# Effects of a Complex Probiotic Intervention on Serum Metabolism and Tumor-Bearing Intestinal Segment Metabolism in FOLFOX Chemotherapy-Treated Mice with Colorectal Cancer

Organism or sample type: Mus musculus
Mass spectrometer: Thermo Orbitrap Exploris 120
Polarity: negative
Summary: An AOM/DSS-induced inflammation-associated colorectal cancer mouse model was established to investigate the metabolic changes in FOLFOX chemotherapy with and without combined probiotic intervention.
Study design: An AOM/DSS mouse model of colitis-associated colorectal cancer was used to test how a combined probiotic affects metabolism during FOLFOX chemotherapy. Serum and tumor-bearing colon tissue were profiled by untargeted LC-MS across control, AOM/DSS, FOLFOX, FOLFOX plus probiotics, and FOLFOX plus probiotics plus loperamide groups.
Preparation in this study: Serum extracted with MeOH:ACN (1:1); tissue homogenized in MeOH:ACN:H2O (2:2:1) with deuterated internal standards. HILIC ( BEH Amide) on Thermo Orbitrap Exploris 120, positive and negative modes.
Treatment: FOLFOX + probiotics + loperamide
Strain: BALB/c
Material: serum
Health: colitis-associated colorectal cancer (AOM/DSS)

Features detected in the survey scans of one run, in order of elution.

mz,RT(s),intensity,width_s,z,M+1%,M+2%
928.339,75,1.9e5,27,-,-,-
841.997,75,1.8e5,16,-,-,-
697.993,75,1.8e5,17,-,-,-
517.988,75,1.8e5,19,-,-,-
1015.678,75,1.6e5,17,-,-,-
876.667,75,1.6e5,7,-,-,-
164.839,75,1.6e5,11,-,-,-
288.921,75,1.5e5,4,-,-,-
1050.346,75,1.5e5,14,-,-,-
152.883,75,1.4e5,4,-,-,-
248.979,75,1.2e5,17,-,-,-
136.862,75,1.0e5,8,-,-,-
838.003,76,1.2e6,29,1,37,53
836.006,76,7.5e5,30,-,-,-
837.337,76,7.3e5,29,1,33,-
979.344,76,4.6e5,29,-,-,-
132.867,76,3.3e5,23,-,-,-
1012.013,76,2.8e5,26,-,-,-
1054.675,76,2.8e5,28,-,-,-
498.324,76,2.6e5,13,-,-,-
79.957,76,2.1e5,19,-,-,-
1031.016,76,2.0e5,27,-,-,-
658.663,76,2.0e5,27,-,-,-
1055.339,76,2.0e5,29,-,-,-
786.331,76,1.9e5,29,-,-,-
1080.510,76,1.9e5,13,-,-,-
765.335,76,1.8e5,22,-,-,-
172.004,76,1.8e5,3,-,-,-
112.051,76,1.7e5,6,-,-,-
464.985,76,1.4e5,12,-,-,-
781.671,76,1.4e5,27,-,-,-
639.665,76,1.2e5,7,-,-,-
205.028,76,9.9e4,5,-,-,-
980.010,77,5.2e5,29,-,-,-
693.999,77,4.2e5,29,-,-,-
157.027,77,2.2e5,4,-,-,-
182.949,77,2.2e5,17,-,-,-
766.001,77,2.0e5,18,-,-,-
1186.516,77,1.5e5,8,-,-,-
678.328,77,1.3e5,28,-,-,-
1146.766,77,1.3e5,13,-,-,-
514.283,77,9.9e4,6,-,-,-
257.077,77,8.7e5,5,-,-,-
293.053,77,6.1e5,5,-,-,-
874.004,77,3.3e5,29,-,-,-
1048.018,77,2.6e5,29,-,-,-
786.997,77,2.1e5,30,-,-,-
295.050,77,2.0e5,4,-,-,-
292.069,77,1.8e5,5,-,-,-
948.250,77,1.8e5,13,-,-,-
766.666,77,1.7e5,28,-,-,-
841.332,77,1.7e5,28,-,-,-
819.670,77,1.6e5,11,-,-,-
677.663,77,1.6e5,18,-,-,-
605.661,77,1.3e5,11,-,-,-
1090.267,77,1.2e5,5,-,-,-
1053.343,78,5.0e5,29,-,-,-
783.669,78,3.4e5,29,-,-,-
676.332,78,1.6e5,28,-,-,-
409.984,78,1.4e5,19,-,-,-
1025.013,78,1.4e5,9,-,-,-
804.665,78,1.3e5,21,-,-,-
732.496,78,1.3e5,3,-,-,-
303.978,78,1.1e5,5,-,-,-
89.969,79,3.2e5,30,-,-,-
1050.515,79,1.6e5,27,-,-,-
660.660,79,1.4e5,16,-,-,-
108.919,79,1.1e5,13,-,-,-
553.989,79,1.0e5,5,-,-,-
783.003,79,4.1e5,28,-,-,-
977.347,79,2.6e5,25,1,32,-
1017.675,79,1.5e5,11,-,-,-
947.338,79,1.1e5,6,-,-,-
621.997,79,9.5e4,6,-,-,-
948.003,80,2.6e5,27,-,-,-
941.512,80,2.1e5,27,-,-,-
189.066,80,1.5e5,3,-,-,-
1170.270,80,1.4e5,15,-,-,-
942.260,80,1.3e5,7,-,-,-
839.746,80,9.4e4,8,-,-,-
1012.684,81,2.0e5,29,-,-,-
903.758,81,2.0e5,13,-,-,-
1172.017,81,1.1e5,9,-,-,-
818.338,81,9.6e4,5,-,-,-
981.341,81,4.8e5,29,-,-,-
1183.521,81,1.2e5,3,-,-,-
929.670,81,8.4e4,3,-,-,-
784.501,82,2.2e5,25,-,-,-
929.261,82,1.8e5,19,-,-,-
606.992,82,1.2e5,8,-,-,-
229.047,83,8.4e5,9,-,-,-
942.510,83,4.7e5,28,-,-,-
1011.758,83,2.7e5,28,-,-,-
231.045,83,2.7e5,9,-,-,-
819.003,83,1.4e5,23,-,-,-
1013.011,83,1.3e5,6,-,-,-
1010.012,83,1.2e5,7,-,-,-
732.496,83,1.1e5,3,-,-,-
675.665,83,1.1e5,5,-,-,-
1024.514,83,9.6e4,3,-,-,-
1015.345,83,5.0e5,29,1,32,-
932.257,83,2.8e5,26,-,-,-
783.503,83,1.9e5,27,-,-,-
1019.340,83,1.7e5,27,-,-,-
902.758,83,1.5e5,7,-,-,-
944.757,84,3.1e5,26,-,-,-
1031.680,84,2.5e5,27,-,-,-
729.500,84,1.7e5,27,-,-,-
1076.016,84,1.3e5,11,2,137,-
1016.011,85,5.2e5,29,-,-,-
731.997,85,2.4e5,21,-,-,-
1171.769,85,2.1e5,19,-,-,-
905.753,85,1.8e5,20,-,-,-
1103.517,85,1.7e5,24,-,-,-
659.995,85,1.7e5,23,-,-,-
1063.267,85,1.5e5,9,-,-,-
782.005,85,1.4e5,10,-,-,-
1160.512,85,1.2e5,4,-,-,-
201.034,85,1.1e5,5,-,-,-
181.036,85,2.8e5,5,-,-,-
1105.015,85,2.7e5,25,-,-,-
123.949,85,2.3e5,21,-,-,-
917.008,85,2.1e5,29,-,-,-
840.996,85,1.9e5,19,-,-,-
1157.518,85,1.5e5,9,-,-,-
1053.509,85,1.5e5,19,-,-,-
892.504,85,1.4e5,10,-,-,-
1009.266,85,1.4e5,4,-,-,-
587.993,85,1.2e5,7,-,-,-
1092.758,85,9.4e4,9,-,-,-
877.756,85,8.7e4,3,-,-,-
1033.678,86,3.0e5,29,-,-,-
697.327,86,2.8e5,29,-,-,-
1013.260,86,2.4e5,11,1,39,-
125.946,86,2.0e5,29,-,-,-
1064.763,86,1.8e5,23,-,-,-
313.237,86,1.4e5,5,-,-,-
163.039,86,1.3e5,15,-,-,-
518.279,86,1.2e5,8,-,-,-
809.534,87,6.7e5,13,1,48,-
801.337,87,3.1e5,21,-,-,-
460.318,87,2.5e5,11,-,-,-
865.596,87,2.3e5,12,-,-,-
251.078,87,2.2e5,5,-,-,-
1172.268,87,2.1e5,27,-,-,-
942.759,87,1.5e5,21,-,-,-
604.329,87,1.1e5,7,-,-,-
363.206,87,1.1e5,7,-,-,-
678.994,87,1.1e5,6,-,-,-
675.000,87,9.1e4,5,-,-,-
837.566,87,1.3e6,13,1,58,-
1052.012,87,7.7e5,29,-,-,-
496.295,87,4.3e5,9,1,30,64
87.972,87,4.2e5,30,-,-,-
785.000,87,4.1e5,29,1,56,-
1035.675,87,3.0e5,25,-,-,-
918.007,87,2.6e5,18,-,-,-
947.252,87,2.2e5,29,-,-,-
1106.513,87,1.5e5,13,-,-,-
657.998,87,1.5e5,9,-,-,-
1030.351,87,1.2e5,10,-,-,-
812.538,87,1.1e5,10,-,-,-
124.985,87,8.3e4,4,-,-,-
837.505,88,4.7e5,27,-,-,-
929.760,88,2.9e5,19,-,-,-
1079.013,88,2.6e5,27,1,89,-
899.553,88,2.0e5,13,1,57,75
1013.760,88,1.9e5,7,-,-,-
1054.340,88,1.7e5,7,-,-,-
1146.265,88,1.7e5,22,-,-,-
1050.348,88,1.6e5,5,-,-,-
980.343,88,1.4e5,17,-,-,-
1184.521,88,1.4e5,9,-,-,-
947.752,88,1.2e5,11,-,-,-
961.675,88,1.1e5,6,-,-,-
1050.014,89,5.7e5,29,-,-,-
873.338,89,3.8e5,29,-,-,-
1035.010,89,3.3e5,27,-,-,-
978.012,89,3.2e5,29,1,37,-
916.509,89,2.7e5,28,-,-,-
1077.515,89,2.4e5,28,2,117,-
1010.263,89,2.0e5,25,2,125,-
866.598,89,1.9e5,13,-,-,-
1159.516,89,1.7e5,18,-,-,-
889.509,89,1.5e5,13,-,-,-
873.664,89,1.4e5,14,-,-,-
870.625,89,1.4e5,7,-,-,-
93.287,89,1.2e5,11,-,-,-
943.010,89,6.5e5,28,2,111,-
1054.009,89,4.7e5,29,-,-,-
1048.684,89,3.3e5,29,-,-,-
917.507,89,2.9e5,22,-,-,-
1158.017,89,2.5e5,13,2,98,-
220.031,89,2.4e5,6,-,-,-
1104.015,89,2.3e5,27,-,-,-
915.515,89,2.3e5,19,-,-,-
820.335,89,1.6e5,23,-,-,-
730.665,89,1.6e5,11,-,-,-
692.001,89,1.5e5,15,-,-,-
1091.266,89,1.4e5,23,-,-,-
1078.263,89,1.3e5,14,-,-,-
897.538,89,1.2e5,9,-,-,-
906.007,89,1.0e5,4,-,-,-
196.047,90,1.0e6,5,-,-,-
1049.349,90,4.3e5,29,-,-,-
1053.009,90,3.5e5,30,-,-,-
834.008,90,3.0e5,11,-,-,-
1145.267,90,2.3e5,21,-,-,-
891.505,90,2.3e5,14,-,-,-
767.332,90,2.2e5,28,-,-,-
1170.770,90,1.9e5,23,2,135,-
931.006,90,1.7e5,23,-,-,-
979.676,90,1.5e5,25,-,-,-
354.985,90,1.5e5,16,-,-,-
982.339,90,1.4e5,9,-,-,-
920.003,90,1.3e5,12,-,-,-
729.334,90,1.3e5,5,-,-,-
158.033,91,2.1e6,5,-,-,-
140.010,91,1.4e6,5,-,-,-
946.006,91,9.1e5,28,-,-,-
351.056,91,2.7e5,4,-,-,-
929.005,91,2.3e5,23,-,-,-
1065.264,91,2.1e5,27,2,87,-
93.511,91,2.1e5,13,-,-,-
731.498,91,2.0e5,27,-,-,-
519.244,91,1.9e5,5,-,-,-
317.224,91,1.9e5,25,-,-,-
1036.340,91,1.8e5,29,-,-,-
1173.266,91,1.7e5,26,2,87,-
194.010,91,1.7e5,4,-,-,-
1066.761,91,1.7e5,21,-,-,-
997.624,91,1.6e5,3,-,-,-
799.340,91,1.4e5,7,-,-,-
1147.260,91,1.4e5,5,-,-,-
131.071,91,1.4e5,9,-,-,-
1174.766,91,1.3e5,9,-,-,-
1005.684,91,4.6e5,6,1,60,41
999.638,91,2.9e5,5,1,55,-
904.256,91,2.5e5,23,-,-,-
1077.016,91,2.4e5,27,-,-,-
925.675,91,2.4e5,9,-,-,-
1003.670,91,2.0e5,5,1,72,-
115.034,91,1.8e5,5,-,-,-
1132.015,91,1.5e5,5,-,-,-
902.260,91,1.3e5,6,-,-,-
1131.019,91,1.2e5,9,-,-,-
814.569,91,1.2e5,5,-,-,-
93.623,91,1.1e5,9,-,-,-
214.995,91,9.7e4,5,-,-,-
944.508,92,8.1e5,28,-,-,-
983.338,92,2.6e5,27,-,-,-
946.752,92,2.5e5,29,-,-,-
1012.760,92,2.2e5,24,-,-,-
932.507,92,1.7e5,9,-,-,-
1081.011,92,1.6e5,21,-,-,-
164.057,92,1.5e5,5,-,-,-
1024.511,92,1.5e5,5,-,-,-
767.997,92,1.3e5,5,-,-,-
841.997,92,1.3e5,9,-,-,-
1144.270,92,1.2e5,9,2,170,-
200.033,92,9.9e4,6,-,-,-
982.673,93,3.0e5,24,-,-,-
785.666,93,2.5e5,29,-,-,-
1106.013,93,2.4e5,28,-,-,-
1090.768,93,1.5e5,17,-,-,-
861.658,93,1.1e5,7,-,-,-
945.506,93,9.1e5,27,-,-,-
94.183,93,4.8e5,6,-,-,-
942.012,93,4.1e5,28,-,-,-
1013.347,93,2.9e5,21,-,-,-
943.261,93,2.3e5,26,-,-,-
1049.016,93,2.1e5,29,-,-,-
1015.009,93,1.9e5,29,-,-,-
903.756,93,1.9e5,7,-,-,-
984.004,93,1.9e5,27,-,-,-
941.012,93,1.7e5,25,-,-,-
1185.518,93,1.5e5,21,2,120,-
494.279,93,1.4e5,9,-,-,-
642.993,93,1.1e5,5,-,-,-
837.004,94,5.4e5,29,-,-,-
470.279,94,3.2e5,7,-,-,-
931.258,94,2.9e5,19,2,97,-
1011.261,94,2.8e5,26,1,90,-
918.504,94,2.4e5,29,2,92,-
891.006,94,2.1e5,24,1,88,-
472.276,94,2.0e5,8,-,-,-
925.010,94,1.9e5,29,-,-,-
976.682,94,1.6e5,23,-,-,-
500.320,94,1.5e5,13,-,-,-
1146.767,94,1.3e5,12,-,-,-
840.997,94,1.3e5,6,-,-,-
821.001,94,1.2e5,12,-,-,-
606.992,94,1.2e5,7,-,-,-
1063.765,94,1.1e5,5,2,165,-
1184.024,94,1.1e5,6,-,-,-
305.053,95,5.3e5,5,-,-,-
944.258,95,2.9e5,7,-,-,-
307.050,95,2.0e5,4,-,-,-
904.757,95,1.9e5,21,2,116,-
1169.770,95,1.6e5,9,-,-,-
729.001,95,1.4e5,22,-,-,-
434.302,95,1.3e5,7,-,-,-
1067.260,95,1.3e5,6,-,-,-
94.405,95,1.2e5,5,-,-,-
905.598,95,4.3e5,12,1,45,-
1032.346,95,2.7e5,29,-,-,-
94.294,95,2.6e5,11,-,-,-
919.504,95,2.5e5,27,-,-,-
1172.765,95,2.2e5,11,-,-,-
890.007,95,1.8e5,28,-,-,-
795.638,95,1.7e5,10,-,-,-
1053.675,95,1.6e5,28,-,-,-
319.239,95,1.6e5,23,-,-,-
876.667,95,1.5e5,19,-,-,-
942.263,95,1.4e5,11,-,-,-
517.988,95,1.4e5,7,-,-,-
904.591,95,1.3e5,5,-,-,-
982.338,95,1.2e5,5,-,-,-
1131.515,95,1.2e5,6,-,-,-
1079.512,96,2.7e5,25,1,58,-
908.603,96,1.8e5,5,-,-,-
1078.765,96,1.1e5,4,-,-,-
106.922,96,1.1e5,7,-,-,-
839.253,96,9.4e4,5,-,-,-
1185.019,97,2.1e5,9,-,-,-
1105.514,97,1.9e5,27,1,88,-
798.657,97,1.6e5,9,-,-,-
782.504,97,1.5e5,6,-,-,-
108.919,97,1.2e5,5,-,-,-
1075.518,97,1.1e5,4,-,-,-
946.505,97,5.9e5,25,2,82,-
729.999,97,3.6e5,8,-,-,-
784.001,97,3.0e5,29,-,-,-
1051.511,97,2.4e5,13,-,-,-
1157.518,97,1.6e5,6,-,-,-
836.505,98,3.4e5,28,-,-,-
932.755,98,2.3e5,28,2,98,-
785.499,98,1.8e5,24,-,-,-
1016.676,99,5.4e5,29,-,-,-
222.025,99,3.5e5,2,-,-,-
927.673,99,2.2e5,29,-,-,-
172.097,99,1.8e6,2,-,-,-
514.282,99,1.7e6,3,-,-,-
1018.008,99,5.0e5,29,-,-,-
1033.013,99,3.9e5,29,-,-,-
168.013,99,3.8e5,3,-,-,-
85.062,99,3.7e5,3,-,-,-
315.208,99,2.5e5,24,-,-,-
579.388,100,2.1e6,3,-,-,-
259.012,100,1.8e6,3,-,-,-
221.029,100,1.7e6,3,-,-,-
128.035,100,1.7e6,15,-,-,-
815.581,100,9.5e5,3,1,56,-
71.014,100,8.4e5,3,-,-,-
84.839,100,7.5e5,2,-,-,-
443.255,100,5.7e5,2,-,-,-
137.986,100,5.2e5,3,-,-,-
93.959,100,5.1e5,3,-,-,-
655.423,100,5.0e5,3,-,-,-
787.550,100,4.7e5,3,1,63,-
273.170,100,4.6e5,3,-,-,-
303.011,100,4.6e5,4,-,-,-
921.576,100,4.2e5,6,-,-,-
186.076,100,3.8e5,3,-,-,-
797.649,100,3.3e5,12,-,-,-
197.021,100,2.9e5,38,-,-,-
91.068,100,2.8e5,3,-,-,-
299.185,100,2.7e5,12,-,-,-
116.035,100,2.7e5,25,-,-,-
105.019,100,2.3e5,17,-,-,-
813.567,100,2.2e5,16,-,-,-
363.073,100,1.9e5,4,-,-,-
291.208,100,1.5e5,22,-,-,-
204.066,101,2.0e6,3,-,-,-
779.580,101,2.0e6,3,1,49,36
777.564,101,1.2e6,3,1,66,-
715.570,101,1.2e6,5,-,-,-
617.270,101,1.1e6,10,1,27,-
885.544,101,1.0e6,3,-,-,-
839.497,101,1.0e6,3,-,-,-
874.662,101,9.5e5,3,1,49,-
823.522,101,9.4e5,3,1,41,67
191.019,101,8.8e5,9,-,-,-
339.057,101,8.4e5,2,-,-,-
122.975,101,8.2e5,6,-,-,-
232.975,101,7.5e5,3,-,-,-
136.891,101,7.2e5,17,-,-,-
144.045,101,6.9e5,3,-,-,-
841.492,101,6.6e5,3,-,-,-
749.533,101,6.6e5,5,-,-,-
737.423,101,5.8e5,7,-,-,-
713.556,101,5.7e5,3,-,-,-
831.614,101,5.5e5,6,1,59,-
739.463,101,5.3e5,4,-,-,-
872.647,101,4.8e5,2,-,-,-
821.509,101,4.6e5,2,-,-,-
857.514,101,4.6e5,3,-,-,-
99.045,101,4.5e5,4,-,-,-
287.089,101,4.4e5,3,-,-,-
119.946,101,4.3e5,4,-,-,-
